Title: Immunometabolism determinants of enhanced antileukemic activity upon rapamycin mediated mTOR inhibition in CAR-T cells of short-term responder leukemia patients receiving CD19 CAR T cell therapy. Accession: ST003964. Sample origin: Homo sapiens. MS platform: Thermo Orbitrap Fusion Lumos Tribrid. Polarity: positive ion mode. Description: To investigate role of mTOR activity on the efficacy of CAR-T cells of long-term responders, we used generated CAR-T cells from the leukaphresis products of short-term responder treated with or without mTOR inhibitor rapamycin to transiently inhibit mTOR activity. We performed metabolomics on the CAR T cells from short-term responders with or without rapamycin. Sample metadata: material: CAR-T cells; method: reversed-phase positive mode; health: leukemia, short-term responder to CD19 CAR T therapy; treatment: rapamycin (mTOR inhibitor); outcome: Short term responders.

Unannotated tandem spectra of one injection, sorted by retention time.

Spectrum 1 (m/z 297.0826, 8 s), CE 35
large: [91.057 / 283.030 / 73.047 / 281.051]
medium: [266.999 / 225.043 / 265.020 / 183.997]
small: [282.050 / 155.876 / 161.058 / 108.037]

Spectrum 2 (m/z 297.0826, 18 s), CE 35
large: [91.057 / 73.047 / 283.030 / 281.051]
medium: [266.999 / 265.019 / 225.042 / 60.888 / 102.936 / 49.024 / 149.960 / 163.926]
small: [205.242 / 60.029 / 181.234]

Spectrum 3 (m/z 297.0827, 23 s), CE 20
large: [281.051]
medium: [226.799 / 57.902 / 140.966 / 72.963 / 90.890 / 121.833 / 164.210]

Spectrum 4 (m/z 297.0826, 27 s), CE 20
large: [281.051]
medium: [267.323 / 60.896 / 78.905 / 201.892]
small: [51.897 / 96.127]

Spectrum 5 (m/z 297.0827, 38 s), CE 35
large: [73.047 / 91.057 / 283.030 / 281.051]
medium: [266.999 / 265.019 / 225.042]
small: [50.063 / 204.070 / 60.076 / 115.849 / 135.891]

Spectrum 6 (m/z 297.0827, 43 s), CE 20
large: [281.051]
small: [282.051 / 210.931 / 111.984 / 99.033 / 95.105 / 65.037]

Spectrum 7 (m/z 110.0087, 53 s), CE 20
large: [69.070 / 88.023 / 95.060 / 42.034 / 98.007]
medium: [42.011]

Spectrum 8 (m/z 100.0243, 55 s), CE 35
large: [56.965 / 40.987 / 42.034]
medium: [58.998]
small: [77.008 / 100.024 / 82.014 / 82.073 / 43.018 / 80.057 / 55.018 / 55.054 / 58.029 / 74.975 / 44.013 / 44.049 / 56.058 / 41.038 / 68.011 / 43.037]

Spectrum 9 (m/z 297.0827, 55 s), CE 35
large: [283.030 / 91.057 / 73.047 / 281.051]
medium: [266.999 / 225.043 / 265.020]
small: [222.065 / 135.858]

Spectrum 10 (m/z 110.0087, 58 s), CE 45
large: [68.982 / 56.049 / 67.054 / 97.117 / 41.038 / 92.049 / 46.060 / 52.992 / 84.942 / 71.065]

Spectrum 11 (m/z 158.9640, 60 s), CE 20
large: [90.976]

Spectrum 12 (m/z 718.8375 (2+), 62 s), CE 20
large: [446.887 / 378.900]
medium: [242.925 / 430.913 / 514.875 / 362.926 / 310.913]
small: [582.862 / 226.951 / 498.901 / 566.888 / 650.849 / 702.863 / 718.837 / 634.876 / 258.899 / 786.823 / 770.850 / 174.938 / 122.924 / 838.836 / 294.939 / 447.891 / 394.874 / 854.810 / 106.950 / 462.861]

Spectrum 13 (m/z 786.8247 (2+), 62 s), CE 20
large: [446.887 / 378.900]
medium: [514.874 / 242.925 / 430.913 / 582.861 / 362.926 / 498.900]
small: [226.951 / 566.888 / 650.849 / 718.836 / 786.823 / 770.849 / 310.913 / 702.862 / 838.836 / 258.899 / 634.875 / 854.810 / 922.798 / 906.823 / 174.938 / 122.924 / 447.890 / 106.950 / 394.874 / 462.861]

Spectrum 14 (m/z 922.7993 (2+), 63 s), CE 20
large: [446.887 / 514.874 / 582.862 / 650.849]
medium: [378.900 / 430.913 / 242.925 / 566.888 / 718.837 / 498.901 / 634.875 / 226.951 / 702.862 / 362.926]
small: [786.824 / 922.797 / 906.824 / 990.785 / 854.811 / 838.837 / 1042.798 / 770.850 / 1058.772 / 974.812 / 258.899 / 1110.785 / 310.913 / 1126.758]

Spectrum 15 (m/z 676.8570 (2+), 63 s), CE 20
large: [242.925 / 226.951 / 430.913 / 566.888]
medium: [362.926 / 702.863 / 446.887 / 378.900 / 498.901 / 634.875 / 770.850 / 582.862 / 514.875 / 158.964 / 650.849 / 174.938 / 718.837]
small: [310.913 / 838.837 / 106.950 / 786.824 / 404.914 / 294.939 / 149.617 / 149.604 / 90.976 / 472.901 / 336.927]

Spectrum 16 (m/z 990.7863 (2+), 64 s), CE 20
large: [582.862 / 446.887 / 650.849 / 718.837]
medium: [514.875 / 566.888 / 242.925 / 634.876 / 430.913 / 702.863 / 786.824 / 378.900 / 498.901 / 226.951]
small: [770.850 / 1058.772 / 258.899 / 990.785 / 362.926 / 1126.760 / 1110.786 / 854.812 / 1042.798 / 922.798 / 1178.772 / 906.824 / 1194.746 / 838.837]

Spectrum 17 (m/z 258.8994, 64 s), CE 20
large: [122.924]
small: [149.618 / 149.605]

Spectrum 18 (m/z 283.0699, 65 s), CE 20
large: [283.070]
small: [283.033]

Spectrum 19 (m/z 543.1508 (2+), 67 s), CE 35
large: [283.070]
medium: [543.150]
small: [293.025 / 284.073 / 239.106 / 418.039 / 261.088 / 299.044]

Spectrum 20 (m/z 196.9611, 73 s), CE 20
large: [98.984]

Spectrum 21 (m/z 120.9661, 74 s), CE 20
large: [61.039]
small: [84.959 / 93.070 / 43.018 / 105.070 / 79.054 / 44.013]

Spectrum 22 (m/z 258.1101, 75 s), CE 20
large: [104.107]
small: [258.110 / 86.096 / 125.000 / 184.073]

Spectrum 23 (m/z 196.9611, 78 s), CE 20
large: [98.984]

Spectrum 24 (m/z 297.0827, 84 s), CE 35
large: [73.047 / 283.030 / 91.057]
medium: [281.051 / 266.999 / 265.020 / 225.043]
small: [185.871 / 75.026 / 114.055 / 93.984 / 262.180 / 101.140]

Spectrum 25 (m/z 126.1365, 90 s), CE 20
large: [126.136]
medium: [89.940 / 84.959 / 107.950 / 61.092]
small: [62.088 / 44.049 / 90.903 / 108.011 / 71.929 / 80.907 / 65.087 / 80.034 / 60.074 / 80.031 / 48.075 / 42.042 / 108.914]

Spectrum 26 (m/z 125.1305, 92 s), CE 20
large: [125.130 / 61.092]
medium: [98.004 / 56.915]

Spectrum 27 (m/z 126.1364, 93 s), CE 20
large: [110.009 / 82.013 / 58.030 / 68.982]

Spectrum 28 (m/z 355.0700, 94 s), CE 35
large: [91.057 / 73.047]
medium: [286.010 / 92.057 / 74.046 / 285.009 / 92.061]
small: [74.050 / 287.007 / 93.054 / 269.978 / 75.043 / 268.978 / 75.026 / 61.010 / 126.137 / 79.021 / 81.000 / 101.079 / 176.797 / 59.973 / 221.987 / 94.088]

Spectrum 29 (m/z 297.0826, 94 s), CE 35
large: [91.057 / 283.030 / 73.047 / 281.051]
medium: [225.043 / 266.999 / 265.020]
small: [88.042 / 69.070 / 74.040 / 98.957]

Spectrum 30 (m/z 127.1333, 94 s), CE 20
large: [81.134]
medium: [80.131]
small: [63.101]

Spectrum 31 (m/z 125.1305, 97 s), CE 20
large: [61.092 / 125.130 / 99.031 / 116.952 / 102.077]
medium: [109.116]

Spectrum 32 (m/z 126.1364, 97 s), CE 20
large: [126.136]
small: [61.092 / 89.940 / 62.089 / 84.960 / 42.042 / 80.906 / 69.998]

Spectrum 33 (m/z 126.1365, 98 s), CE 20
large: [109.101 / 81.070 / 53.061 / 69.951 / 42.950 / 59.908]

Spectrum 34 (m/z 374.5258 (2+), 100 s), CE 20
large: [358.067 / 136.061]
medium: [356.070 / 359.065 / 401.989 / 357.067 / 498.958]
small: [288.007 / 348.070 / 287.006 / 91.057 / 97.028 / 73.046 / 286.009 / 499.964 / 149.614 / 137.065 / 376.079 / 400.981 / 303.004 / 149.604 / 75.043 / 374.524 / 289.004 / 402.990 / 149.624 / 481.955 / 93.054]

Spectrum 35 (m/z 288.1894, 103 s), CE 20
large: [271.182]
medium: [253.171 / 138.136 / 139.140 / 127.140 / 126.136 / 243.187 / 225.176]
small: [241.851 / 272.184 / 119.152 / 84.924 / 133.152 / 150.946]

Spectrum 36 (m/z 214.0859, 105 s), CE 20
large: [132.037 / 131.031 / 151.054]
medium: [133.043 / 160.032 / 179.049 / 142.021]
small: [150.047 / 112.014 / 130.024 / 113.020 / 141.015 / 111.008 / 197.059 / 45.030 / 159.026 / 140.009 / 129.018 / 114.026 / 171.063]

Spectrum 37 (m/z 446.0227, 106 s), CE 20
large: [223.992 / 205.981]
medium: [402.033 / 356.027]
small: [312.038 / 222.043 / 313.045 / 224.995 / 338.017 / 250.038 / 268.989 / 268.048 / 429.020 / 207.055 / 206.987 / 313.012 / 214.074 / 267.981 / 207.022 / 294.028 / 341.040 / 293.021 / 240.053 / 403.035 / 337.010 / 251.045 / 235.017 / 341.007]

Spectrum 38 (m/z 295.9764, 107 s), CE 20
large: [223.992 / 205.981]
medium: [149.991 / 106.001 / 204.975 / 152.007 / 161.991]
small: [177.986 / 151.973 / 180.002 / 195.996 / 161.983 / 170.017 / 87.991 / 222.985 / 194.990 / 134.971 / 168.001 / 133.963 / 133.996 / 224.994 / 224.846 / 277.913 / 278.860 / 236.999 / 81.046 / 196.007 / 87.062]

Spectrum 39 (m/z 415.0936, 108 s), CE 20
large: [219.041]
small: [220.045 / 309.091 / 203.100]

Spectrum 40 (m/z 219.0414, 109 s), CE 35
large: [84.044 / 130.049]
medium: [45.074 / 121.906 / 52.928 / 168.008]

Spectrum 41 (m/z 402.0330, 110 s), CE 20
large: [223.991]
medium: [205.981]
small: [222.042 / 224.995 / 312.038 / 356.027 / 214.074 / 149.991 / 402.033 / 338.017 / 206.984 / 150.024 / 240.053 / 337.010 / 294.028 / 250.037]

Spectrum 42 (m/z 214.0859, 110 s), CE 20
large: [132.037 / 131.031 / 151.054]
medium: [160.032 / 133.043 / 179.049 / 142.021 / 130.024]
small: [150.047 / 141.015 / 112.014 / 111.007 / 159.025 / 45.030 / 140.009 / 113.020 / 95.881 / 117.871 / 170.908 / 98.902 / 44.024]

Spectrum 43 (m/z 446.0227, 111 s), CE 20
large: [223.992 / 205.981]
medium: [402.033 / 356.027]
small: [312.038 / 222.043 / 313.045 / 224.995 / 338.017 / 268.048 / 250.038 / 341.040 / 240.053 / 268.989 / 294.027 / 206.987 / 337.011 / 429.020 / 207.055 / 267.981 / 313.012 / 207.022 / 341.007 / 251.045 / 235.050 / 403.035 / 293.021 / 214.074]

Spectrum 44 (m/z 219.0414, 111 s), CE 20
large: [196.932 / 83.016 / 199.988 / 150.975 / 86.085 / 64.080]

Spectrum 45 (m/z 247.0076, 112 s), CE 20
large: [223.991 / 205.981 / 106.001 / 149.991]
medium: [87.991 / 152.007 / 151.973 / 170.017]
small: [133.963 / 168.002 / 177.986 / 195.996 / 180.001 / 161.991 / 134.970 / 194.991 / 73.945 / 45.954 / 133.996 / 198.768]

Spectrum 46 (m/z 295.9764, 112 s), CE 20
large: [223.992 / 205.981]
medium: [149.991 / 106.001 / 204.975]
small: [180.002 / 152.007 / 151.974 / 87.991 / 161.990 / 177.986 / 222.985 / 133.996 / 170.017 / 161.983 / 193.984 / 168.002 / 291.204 / 228.941]

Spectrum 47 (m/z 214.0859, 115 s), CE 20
large: [132.037 / 131.031 / 151.054]
medium: [133.043 / 160.032 / 179.049 / 142.021]
small: [112.014 / 130.024 / 150.047 / 154.941 / 141.015 / 111.008 / 113.020 / 172.952 / 95.097 / 48.992 / 55.934 / 125.079]

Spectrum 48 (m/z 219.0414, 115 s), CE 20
large: [219.041 / 86.096]
small: [53.020 / 177.956 / 47.053 / 182.866]

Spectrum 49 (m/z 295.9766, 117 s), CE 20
large: [223.991]
medium: [205.981 / 149.991 / 106.001 / 204.974 / 222.985]
small: [161.991 / 151.974 / 180.001 / 152.007 / 87.991 / 177.986 / 64.059 / 89.039 / 133.996 / 101.970 / 78.951]

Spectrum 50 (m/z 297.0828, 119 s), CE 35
large: [73.047 / 91.057 / 283.030 / 281.051]
medium: [266.999 / 225.043 / 265.019 / 213.038]
small: [50.919 / 161.965 / 74.064]

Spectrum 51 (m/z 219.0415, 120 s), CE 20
large: [219.041]
medium: [84.044 / 86.096 / 141.000 / 141.959 / 128.987 / 156.982 / 172.952 / 73.028 / 153.097]
small: [170.004 / 174.995 / 95.049]
